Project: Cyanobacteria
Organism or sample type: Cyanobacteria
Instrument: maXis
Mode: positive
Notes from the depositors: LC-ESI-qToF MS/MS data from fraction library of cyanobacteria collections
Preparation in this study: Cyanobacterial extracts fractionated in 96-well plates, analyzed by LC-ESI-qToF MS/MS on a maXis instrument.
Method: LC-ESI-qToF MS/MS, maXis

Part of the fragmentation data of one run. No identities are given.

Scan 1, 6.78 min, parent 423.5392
[mz 97.1037, i 44 | mz 100.0710, i 35 | mz 101.0027, i 38 | mz 140.1432, i 38 | mz 146.1057, i 36 | mz 147.8304, i 36 | mz 153.0579, i 57 | mz 161.0314, i 36 | mz 181.1006, i 37 | mz 188.1240, i 42 | mz 209.0800, i 39 | mz 213.1187, i 56 | mz 220.9335, i 40 | mz 221.0484, i 36 | mz 224.0970, i 39 | mz 225.1109, i 36 | mz 262.0093, i 49 | mz 279.1869, i 37 | mz 281.3496, i 43 | mz 288.9189, i 100 | mz 289.0714, i 43 | mz 289.9144, i 47 | mz 293.1453, i 44 | mz 299.0067, i 41 | mz 304.1135, i 42 | mz 307.8726, i 53 | mz 312.3260, i 40 | mz 340.1911, i 35 | mz 342.3562, i 37 | mz 351.3199, i 43 | mz 355.6707, i 45 | mz 361.2083, i 39 | mz 366.2096, i 48 | mz 371.3489, i 44 | mz 385.1765, i 70 | mz 421.1776, i 40]

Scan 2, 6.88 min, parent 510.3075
[mz 122.0600, i 20 | mz 142.0742, i 20 | mz 165.0841, i 19 | mz 170.1199, i 23 | mz 202.1275, i 24 | mz 204.1182, i 26 | mz 217.1609, i 19 | mz 219.1122, i 29 | mz 233.1192, i 24 | mz 234.0893, i 19 | mz 235.1346, i 26 | mz 236.2068, i 20 | mz 243.1189, i 20 | mz 259.1349, i 20 | mz 262.0868, i 19 | mz 264.1913, i 26 | mz 272.1185, i 19 | mz 290.1128, i 21 | mz 318.1091, i 26 | mz 356.9517, i 21 | mz 357.2638, i 22 | mz 368.2155, i 21 | mz 385.2202, i 27 | mz 393.2068, i 21 | mz 394.2570, i 21 | mz 398.2306, i 53 | mz 416.1875, i 21 | mz 432.2161, i 100 | mz 448.0272, i 20 | mz 463.1846, i 20 | mz 492.1647, i 21 | mz 507.3267, i 48 | mz 507.7861, i 20 | mz 508.3296, i 57 | mz 508.4005, i 23 | mz 508.5808, i 31]

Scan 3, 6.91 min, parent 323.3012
[mz 96.0185, i 5 | mz 121.0608, i 19 | mz 139.0721, i 4 | mz 165.0885, i 5 | mz 166.0904, i 5 | mz 167.0660, i 6 | mz 175.1049, i 4 | mz 179.1034, i 5 | mz 205.1183, i 4 | mz 207.1344, i 8 | mz 208.1415, i 38 | mz 209.1511, i 6 | mz 221.1124, i 6 | mz 223.1264, i 7 | mz 237.1439, i 16 | mz 248.1353, i 6 | mz 249.1454, i 100 | mz 250.1479, i 20 | mz 251.1966, i 5 | mz 305.2088, i 11 | mz 321.2349, i 8]

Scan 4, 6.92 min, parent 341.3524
[mz 109.0394, i 41 | mz 123.1151, i 30 | mz 125.0567, i 35 | mz 133.1004, i 40 | mz 137.0953, i 31 | mz 141.0490, i 25 | mz 175.1444, i 25 | mz 180.9801, i 31 | mz 182.0659, i 26 | mz 191.0115, i 30 | mz 193.1293, i 28 | mz 196.1133, i 38 | mz 199.1342, i 30 | mz 207.0991, i 100 | mz 208.1288, i 24 | mz 221.1490, i 37 | mz 228.0764, i 33 | mz 240.2327, i 24 | mz 241.1279, i 26 | mz 244.1436, i 29 | mz 244.9215, i 30 | mz 263.1991, i 27 | mz 271.1181, i 30 | mz 272.1610, i 31 | mz 275.1992, i 26 | mz 280.9126, i 26 | mz 282.1812, i 32 | mz 284.1534, i 28 | mz 291.2372, i 28 | mz 293.1453, i 28 | mz 300.1259, i 26 | mz 311.1210, i 28 | mz 321.1896, i 26 | mz 321.2146, i 25 | mz 339.1925, i 49 | mz 339.2160, i 44]

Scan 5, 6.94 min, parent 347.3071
[mz 109.1018, i 8 | mz 121.0267, i 7 | mz 147.0742, i 5 | mz 155.0906, i 7 | mz 165.0789, i 6 | mz 173.0924, i 6 | mz 177.0853, i 5 | mz 180.1087, i 5 | mz 190.0986, i 5 | mz 193.0769, i 5 | mz 208.0658, i 5 | mz 209.1204, i 7 | mz 219.1367, i 10 | mz 220.0262, i 5 | mz 220.1445, i 11 | mz 221.1129, i 100 | mz 222.1177, i 15 | mz 223.1193, i 6 | mz 237.0668, i 7 | mz 249.1498, i 6 | mz 257.1910, i 10 | mz 260.1727, i 26 | mz 261.1748, i 11 | mz 270.3077, i 5 | mz 271.1674, i 5 | mz 271.3149, i 6 | mz 275.1631, i 6 | mz 289.1866, i 6 | mz 294.1104, i 7 | mz 300.1709, i 5 | mz 300.8953, i 6 | mz 301.1790, i 39 | mz 302.1751, i 8 | mz 303.1923, i 6 | mz 329.2057, i 8 | mz 345.1963, i 13]

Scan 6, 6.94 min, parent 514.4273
[mz 56.0015, i 6 | mz 91.0522, i 7 | mz 141.1507, i 7 | mz 160.0408, i 7 | mz 182.8642, i 8 | mz 248.1959, i 7 | mz 262.1383, i 8 | mz 264.1330, i 8 | mz 268.1614, i 7 | mz 269.1861, i 14 | mz 270.1932, i 7 | mz 279.1247, i 7 | mz 302.1356, i 6 | mz 314.1644, i 8 | mz 336.2357, i 7 | mz 345.2007, i 7 | mz 352.2307, i 7 | mz 368.2560, i 7 | mz 400.7708, i 7 | mz 401.0816, i 6 | mz 412.2159, i 9 | mz 418.2531, i 7 | mz 426.2669, i 7 | mz 429.1927, i 6 | mz 432.2185, i 100 | mz 433.2207, i 54 | mz 434.2140, i 21 | mz 435.1533, i 7 | mz 435.2153, i 4 | mz 476.2681, i 6 | mz 512.1940, i 7]

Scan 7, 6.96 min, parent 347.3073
[mz 96.0849, i 5 | mz 126.0602, i 5 | mz 133.0595, i 13 | mz 152.0823, i 5 | mz 209.1119, i 10 | mz 215.1221, i 5 | mz 218.1290, i 12 | mz 219.1322, i 9 | mz 219.1653, i 5 | mz 220.1426, i 42 | mz 221.1160, i 83 | mz 221.1821, i 6 | mz 222.1182, i 7 | mz 223.1724, i 6 | mz 227.1486, i 6 | mz 234.1746, i 5 | mz 235.1836, i 6 | mz 237.1487, i 7 | mz 245.1595, i 7 | mz 255.7477, i 5 | mz 257.2136, i 5 | mz 260.1729, i 22 | mz 261.1453, i 20 | mz 261.1826, i 11 | mz 262.1504, i 9 | mz 270.3155, i 8 | mz 273.1796, i 8 | mz 289.1744, i 7 | mz 300.1695, i 7 | mz 301.1777, i 100 | mz 302.1791, i 26 | mz 303.1881, i 8 | mz 329.2099, i 19 | mz 330.2125, i 14 | mz 345.2035, i 9 | mz 345.2406, i 5]

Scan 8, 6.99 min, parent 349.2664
[mz 98.0491, i 13 | mz 146.1130, i 15 | mz 147.1186, i 19 | mz 173.0625, i 13 | mz 187.1130, i 13 | mz 189.0914, i 13 | mz 193.1211, i 13 | mz 194.1261, i 14 | mz 217.0347, i 13 | mz 220.1456, i 13 | mz 221.1154, i 23 | mz 221.1491, i 11 | mz 222.1118, i 13 | mz 223.1301, i 11 | mz 237.1618, i 13 | mz 239.1885, i 14 | mz 249.1474, i 13 | mz 250.1149, i 11 | mz 251.1228, i 11 | mz 261.1451, i 100 | mz 267.0774, i 12 | mz 275.1036, i 13 | mz 275.2156, i 12 | mz 279.1978, i 12 | mz 290.2331, i 15 | mz 300.1708, i 15 | mz 301.1287, i 11 | mz 301.1763, i 32 | mz 302.1770, i 13 | mz 304.2177, i 12 | mz 320.0353, i 15 | mz 329.2170, i 25 | mz 330.2099, i 11 | mz 330.2641, i 14 | mz 331.2267, i 11 | mz 347.2193, i 65]

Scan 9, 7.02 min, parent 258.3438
[mz 48.9958, i 55 | mz 50.0136, i 51 | mz 109.0997, i 45 | mz 121.0968, i 51 | mz 126.0110, i 67 | mz 127.1482, i 74 | mz 154.9890, i 79 | mz 155.1054, i 58 | mz 178.9901, i 56 | mz 179.9591, i 90 | mz 180.1113, i 73 | mz 180.9856, i 65 | mz 184.0581, i 87 | mz 188.0232, i 58 | mz 188.9917, i 54 | mz 189.1613, i 51 | mz 201.1075, i 64 | mz 202.9316, i 49 | mz 203.1840, i 46 | mz 207.1712, i 45 | mz 209.1089, i 88 | mz 211.0614, i 58 | mz 211.9527, i 62 | mz 215.1336, i 56 | mz 219.0970, i 51 | mz 223.1493, i 59 | mz 234.9577, i 51 | mz 256.2615, i 50 | mz 256.2951, i 100]

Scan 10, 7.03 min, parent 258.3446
[mz 52.9761, i 36 | mz 60.0678, i 41 | mz 87.0158, i 46 | mz 101.9569, i 42 | mz 141.9367, i 35 | mz 143.0768, i 33 | mz 145.8342, i 31 | mz 148.8459, i 45 | mz 149.0620, i 28 | mz 151.0803, i 35 | mz 162.0887, i 29 | mz 179.0688, i 32 | mz 180.9936, i 45 | mz 183.1172, i 29 | mz 185.1287, i 36 | mz 189.1653, i 41 | mz 193.1156, i 35 | mz 194.9810, i 37 | mz 199.9692, i 35 | mz 200.0817, i 37 | mz 208.2065, i 32 | mz 214.9139, i 33 | mz 217.1902, i 30 | mz 225.0782, i 31 | mz 225.1917, i 38 | mz 227.0797, i 31 | mz 240.2708, i 41 | mz 241.2702, i 29 | mz 243.0879, i 28 | mz 255.2228, i 34 | mz 256.1773, i 35 | mz 256.2612, i 100 | mz 256.2855, i 29]

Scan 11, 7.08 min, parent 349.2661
[mz 132.9935, i 33 | mz 142.9555, i 33 | mz 153.1294, i 29 | mz 178.1035, i 41 | mz 179.1007, i 32 | mz 217.0847, i 32 | mz 220.1384, i 32 | mz 221.1114, i 79 | mz 222.1208, i 38 | mz 241.1096, i 37 | mz 248.9426, i 44 | mz 249.9293, i 35 | mz 260.1807, i 95 | mz 261.1468, i 47 | mz 261.1790, i 40 | mz 262.1436, i 100 | mz 270.3156, i 66 | mz 272.2991, i 57 | mz 278.1881, i 35 | mz 279.1514, i 41 | mz 282.9039, i 37 | mz 286.1831, i 38 | mz 287.1702, i 29 | mz 290.2095, i 46 | mz 292.1550, i 31 | mz 300.9204, i 32 | mz 301.0541, i 30 | mz 301.1753, i 42 | mz 307.1122, i 38 | mz 307.1959, i 36 | mz 310.2444, i 32 | mz 337.0754, i 32 | mz 346.9035, i 30 | mz 347.1142, i 32 | mz 347.1588, i 33 | mz 347.2146, i 33]

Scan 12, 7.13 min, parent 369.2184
[mz 109.0602, i 30 | mz 158.9652, i 27 | mz 160.0580, i 24 | mz 165.0688, i 35 | mz 166.0768, i 100 | mz 171.0477, i 33 | mz 185.0274, i 46 | mz 193.1571, i 34 | mz 233.1131, i 27 | mz 233.1617, i 39 | mz 236.9107, i 30 | mz 241.0972, i 30 | mz 243.0537, i 30 | mz 255.0808, i 44 | mz 257.1081, i 26 | mz 260.0293, i 29 | mz 261.0697, i 26 | mz 270.3293, i 27 | mz 275.1862, i 28 | mz 279.0763, i 28 | mz 291.1322, i 37 | mz 298.0202, i 30 | mz 301.1680, i 28 | mz 302.1772, i 37 | mz 307.2621, i 32 | mz 320.1281, i 29 | mz 321.1114, i 33 | mz 327.2374, i 27 | mz 333.1017, i 27 | mz 343.1595, i 42 | mz 354.3682, i 24 | mz 356.1702, i 34 | mz 367.1632, i 30 | mz 367.2006, i 38 | mz 367.2256, i 27]

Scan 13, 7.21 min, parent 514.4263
[mz 269.1889, i 4 | mz 270.1892, i 4 | mz 432.2181, i 100 | mz 433.2220, i 21 | mz 434.2229, i 8]

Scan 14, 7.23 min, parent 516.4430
[mz 269.1873, i 5 | mz 432.2190, i 100 | mz 433.2221, i 24 | mz 434.2173, i 11 | mz 514.2952, i 10]

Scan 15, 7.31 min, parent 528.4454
[mz 283.2028, i 10 | mz 446.2336, i 100 | mz 446.3047, i 6 | mz 447.2356, i 42 | mz 448.1891, i 8 | mz 448.2330, i 9 | mz 525.5963, i 4]

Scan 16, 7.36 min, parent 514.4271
[mz 432.2174, i 100 | mz 433.2199, i 23 | mz 434.2143, i 10]

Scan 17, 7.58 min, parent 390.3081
[mz 107.0498, i 12 | mz 115.0520, i 15 | mz 136.0234, i 19 | mz 149.0301, i 13 | mz 152.0543, i 24 | mz 157.0863, i 14 | mz 161.0938, i 32 | mz 163.0442, i 16 | mz 164.0499, i 13 | mz 177.0323, i 16 | mz 177.0590, i 11 | mz 178.0683, i 100 | mz 179.0697, i 17 | mz 187.1134, i 18 | mz 191.0654, i 11 | mz 192.0821, i 25 | mz 193.0865, i 10 | mz 216.0835, i 25 | mz 230.0977, i 19 | mz 232.1124, i 26 | mz 234.0922, i 26 | mz 258.0934, i 13 | mz 259.1636, i 11 | mz 272.1090, i 88 | mz 273.1146, i 29 | mz 274.1154, i 16 | mz 315.1561, i 11 | mz 340.1708, i 100 | mz 340.2206, i 15 | mz 341.1741, i 21 | mz 342.1709, i 11 | mz 349.1379, i 11 | mz 358.1831, i 42 | mz 359.1852, i 11 | mz 372.1957, i 31 | mz 373.2051, i 14]

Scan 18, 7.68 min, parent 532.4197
[mz 174.1375, i 44 | mz 185.1288, i 39 | mz 207.1113, i 34 | mz 213.1654, i 44 | mz 220.9334, i 34 | mz 227.1369, i 40 | mz 243.9389, i 38 | mz 262.9284, i 63 | mz 263.1511, i 35 | mz 270.1395, i 46 | mz 279.2065, i 33 | mz 294.9404, i 39 | mz 296.0897, i 38 | mz 308.8863, i 33 | mz 314.8739, i 36 | mz 315.0505, i 42 | mz 323.1579, i 38 | mz 326.8958, i 54 | mz 330.9121, i 40 | mz 342.8833, i 35 | mz 343.1339, i 33 | mz 355.1235, i 46 | mz 362.9276, i 33 | mz 417.7408, i 36 | mz 446.2361, i 100 | mz 447.2281, i 56 | mz 448.1964, i 33 | mz 449.2163, i 38 | mz 458.2904, i 35 | mz 475.3266, i 33 | mz 480.9305, i 44 | mz 484.6729, i 34 | mz 492.1660, i 39 | mz 529.3240, i 34 | mz 530.2628, i 43 | mz 530.3170, i 56]

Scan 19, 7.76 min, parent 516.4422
[mz 127.0384, i 53 | mz 127.0721, i 42 | mz 135.0599, i 42 | mz 140.0703, i 41 | mz 148.0674, i 27 | mz 158.9579, i 39 | mz 190.1301, i 32 | mz 226.9464, i 40 | mz 231.1730, i 32 | mz 265.1497, i 42 | mz 268.1747, i 41 | mz 269.1498, i 45 | mz 294.1584, i 39 | mz 302.1359, i 32 | mz 305.1211, i 45 | mz 315.1565, i 34 | mz 317.0775, i 32 | mz 336.2397, i 34 | mz 348.2627, i 36 | mz 400.1819, i 33 | mz 403.1089, i 44 | mz 404.1523, i 33 | mz 411.8810, i 52 | mz 432.2228, i 100 | mz 433.2215, i 59 | mz 434.2172, i 36 | mz 450.9890, i 32 | mz 458.3203, i 41 | mz 495.1989, i 43 | mz 495.2299, i 32 | mz 510.6736, i 50 | mz 513.6727, i 43 | mz 514.2880, i 62]

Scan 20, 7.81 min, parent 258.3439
[mz 95.0947, i 4 | mz 109.1496, i 4 | mz 111.1229, i 4 | mz 113.0546, i 9 | mz 139.1063, i 8 | mz 169.1481, i 4 | mz 171.1179, i 5 | mz 185.0800, i 5 | mz 191.0694, i 5 | mz 200.2000, i 4 | mz 202.2378, i 4 | mz 219.1014, i 8 | mz 219.8993, i 4 | mz 237.1097, i 4 | mz 238.7764, i 4 | mz 256.2631, i 100 | mz 256.3006, i 7]

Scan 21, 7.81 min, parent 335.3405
[mz 135.9863, i 82 | mz 142.9245, i 84 | mz 166.1337, i 100 | mz 167.0764, i 67 | mz 184.9744, i 74 | mz 190.0668, i 84 | mz 198.9631, i 65 | mz 204.9149, i 72 | mz 207.0968, i 96 | mz 222.1356, i 81 | mz 226.0883, i 63 | mz 227.1487, i 67 | mz 235.1255, i 72 | mz 240.9551, i 79 | mz 241.1775, i 98 | mz 246.2000, i 68 | mz 256.2665, i 65 | mz 258.2815, i 75 | mz 264.0522, i 95 | mz 292.2400, i 74 | mz 293.2000, i 67 | mz 315.2339, i 75 | mz 315.9055, i 70 | mz 332.6914, i 67 | mz 333.1602, i 84 | mz 333.2434, i 65 | mz 333.2988, i 65]

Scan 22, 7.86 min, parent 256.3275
[mz 48.0739, i 98 | mz 103.1051, i 81 | mz 109.1016, i 65 | mz 110.0702, i 75 | mz 111.0095, i 71 | mz 111.0808, i 70 | mz 111.1164, i 63 | mz 116.1043, i 60 | mz 122.0532, i 63 | mz 123.1150, i 76 | mz 127.1099, i 68 | mz 135.0966, i 86 | mz 137.0975, i 63 | mz 139.1131, i 98 | mz 141.1245, i 60 | mz 158.0481, i 89 | mz 165.0352, i 81 | mz 165.9003, i 70 | mz 177.1274, i 89 | mz 188.0229, i 65 | mz 189.1624, i 71 | mz 194.9057, i 81 | mz 197.9677, i 68 | mz 205.1198, i 62 | mz 205.2252, i 76 | mz 207.0078, i 100 | mz 208.1835, i 78 | mz 220.9921, i 63 | mz 234.9268, i 87 | mz 237.1891, i 65 | mz 254.2507, i 63]

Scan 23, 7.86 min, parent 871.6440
[mz 113.0608, i 62 | mz 127.0628, i 60 | mz 151.0043, i 95 | mz 158.0932, i 67 | mz 158.9625, i 66 | mz 186.1125, i 62 | mz 190.0967, i 63 | mz 202.1187, i 93 | mz 230.1999, i 64 | mz 301.1686, i 63 | mz 318.1111, i 99 | mz 326.2083, i 81 | mz 326.8971, i 62 | mz 330.0758, i 66 | mz 374.2607, i 62 | mz 375.2776, i 59 | mz 398.2313, i 100 | mz 402.1338, i 59 | mz 432.2216, i 92 | mz 447.0710, i 63 | mz 470.2809, i 71 | mz 491.2825, i 74 | mz 508.2158, i 70 | mz 516.2678, i 60 | mz 567.7369, i 64 | mz 602.8467, i 81 | mz 722.8020, i 58 | mz 737.3932, i 58 | mz 745.2378, i 58 | mz 768.9045, i 60 | mz 795.7396, i 73 | mz 831.0059, i 64 | mz 867.4258, i 62 | mz 867.5343, i 59 | mz 868.5818, i 67 | mz 869.4847, i 66]

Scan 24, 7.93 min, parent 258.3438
[mz 105.0356, i 20 | mz 123.0754, i 37 | mz 123.1151, i 24 | mz 141.1033, i 18 | mz 147.8667, i 27 | mz 149.1129, i 25 | mz 171.8917, i 34 | mz 178.9887, i 23 | mz 179.1112, i 19 | mz 179.1805, i 18 | mz 180.0955, i 23 | mz 182.9987, i 18 | mz 184.9743, i 26 | mz 188.9819, i 18 | mz 189.0173, i 22 | mz 189.1652, i 20 | mz 190.1627, i 21 | mz 197.0954, i 28 | mz 198.0547, i 20 | mz 207.1781, i 37 | mz 211.1277, i 21 | mz 217.2017, i 19 | mz 222.0820, i 22 | mz 236.9442, i 22 | mz 240.2685, i 22 | mz 243.0070, i 20 | mz 251.1227, i 23 | mz 256.2620, i 100]

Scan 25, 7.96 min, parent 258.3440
[mz 48.0298, i 13 | mz 71.8984, i 20 | mz 119.9608, i 10 | mz 149.1396, i 12 | mz 165.1785, i 12 | mz 175.1022, i 13 | mz 189.1626, i 7 | mz 207.1779, i 13 | mz 219.0943, i 9 | mz 220.2208, i 13 | mz 223.1389, i 9 | mz 224.0791, i 13 | mz 233.0520, i 12 | mz 240.2683, i 8 | mz 256.2605, i 100]

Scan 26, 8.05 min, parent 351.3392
[mz 99.9893, i 10 | mz 110.0305, i 7 | mz 179.1191, i 8 | mz 194.1259, i 8 | mz 206.1556, i 6 | mz 209.1518, i 10 | mz 220.1440, i 6 | mz 221.1193, i 7 | mz 221.1459, i 12 | mz 223.1312, i 7 | mz 223.1745, i 6 | mz 231.1362, i 6 | mz 232.0146, i 7 | mz 232.9335, i 9 | mz 235.1404, i 8 | mz 245.9344, i 7 | mz 248.1380, i 14 | mz 249.1452, i 100 | mz 250.1481, i 17 | mz 251.1037, i 9 | mz 277.1779, i 9 | mz 279.2807, i 6 | mz 284.2941, i 6 | mz 299.8707, i 9 | mz 306.2580, i 10 | mz 311.1313, i 6 | mz 311.9496, i 9 | mz 313.1791, i 10 | mz 317.2391, i 7 | mz 328.1194, i 7 | mz 331.2979, i 14 | mz 333.2376, i 8 | mz 334.2352, i 6 | mz 348.2087, i 9 | mz 349.1877, i 16 | mz 349.2332, i 6]

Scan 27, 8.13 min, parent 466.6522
[mz 129.9840, i 49 | mz 131.0820, i 59 | mz 152.9446, i 82 | mz 190.0639, i 52 | mz 192.9441, i 48 | mz 210.1142, i 55 | mz 230.9458, i 62 | mz 232.9003, i 51 | mz 238.0020, i 69 | mz 244.1436, i 55 | mz 264.9276, i 69 | mz 270.9707, i 49 | mz 288.9226, i 63 | mz 298.9034, i 55 | mz 298.9481, i 52 | mz 328.8986, i 69 | mz 330.9043, i 51 | mz 352.3014, i 55 | mz 353.0898, i 48 | mz 353.2570, i 100 | mz 357.2296, i 64 | mz 365.1404, i 59 | mz 381.7231, i 51 | mz 405.2123, i 51 | mz 411.3676, i 53 | mz 419.3051, i 58 | mz 422.3524, i 53 | mz 423.9897, i 66 | mz 431.2767, i 96 | mz 434.8501, i 66 | mz 442.1667, i 56 | mz 443.1630, i 51 | mz 451.3813, i 70 | mz 455.2619, i 77 | mz 464.2850, i 55 | mz 464.9974, i 51]

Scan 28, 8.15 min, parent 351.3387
[mz 151.0682, i 5 | mz 180.1062, i 4 | mz 201.9241, i 4 | mz 209.1149, i 4 | mz 221.1140, i 100 | mz 222.1183, i 11 | mz 249.1419, i 6 | mz 271.0924, i 4 | mz 275.0941, i 4 | mz 282.1349, i 4 | mz 304.9578, i 4 | mz 331.3088, i 6 | mz 349.1798, i 13]

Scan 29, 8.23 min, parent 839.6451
[mz 105.0295, i 31 | mz 136.0512, i 35 | mz 202.1219, i 30 | mz 226.9509, i 71 | mz 259.1539, i 32 | mz 273.1516, i 38 | mz 279.1212, i 36 | mz 282.0609, i 31 | mz 289.1594, i 30 | mz 301.1816, i 31 | mz 302.1052, i 36 | mz 308.0750, i 43 | mz 316.1848, i 66 | mz 318.1148, i 34 | mz 319.1495, i 33 | mz 325.0918, i 30 | mz 333.1159, i 36 | mz 361.1666, i 35 | mz 398.2275, i 100 | mz 399.2277, i 36 | mz 417.1873, i 31 | mz 430.9159, i 49 | mz 435.1696, i 30 | mz 566.8965, i 31 | mz 567.2348, i 30 | mz 613.2563, i 43 | mz 634.8624, i 52 | mz 702.8654, i 31 | mz 716.2313, i 31 | mz 736.8428, i 41 | mz 742.1671, i 31 | mz 749.8407, i 30 | mz 751.9290, i 31 | mz 774.2109, i 34 | mz 837.4399, i 39 | mz 837.4899, i 95]

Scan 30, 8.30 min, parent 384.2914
[mz 78.8726, i 22 | mz 102.9981, i 24 | mz 117.0905, i 22 | mz 189.1213, i 18 | mz 215.0516, i 24 | mz 219.1531, i 22 | mz 220.9329, i 21 | mz 255.1616, i 19 | mz 265.2074, i 23 | mz 272.0695, i 100 | mz 273.0715, i 24 | mz 279.0878, i 22 | mz 294.3113, i 22 | mz 298.3152, i 22 | mz 302.9762, i 33 | mz 307.1745, i 23 | mz 310.3105, i 22 | mz 324.2849, i 18 | mz 327.2307, i 16 | mz 328.2419, i 28 | mz 330.3335, i 42 | mz 331.3430, i 21 | mz 340.9620, i 20 | mz 342.1203, i 18 | mz 353.2579, i 20 | mz 357.0978, i 20 | mz 366.2322, i 19 | mz 367.3373, i 20 | mz 368.3524, i 18 | mz 382.2673, i 19 | mz 382.2967, i 35 | mz 382.4056, i 13]
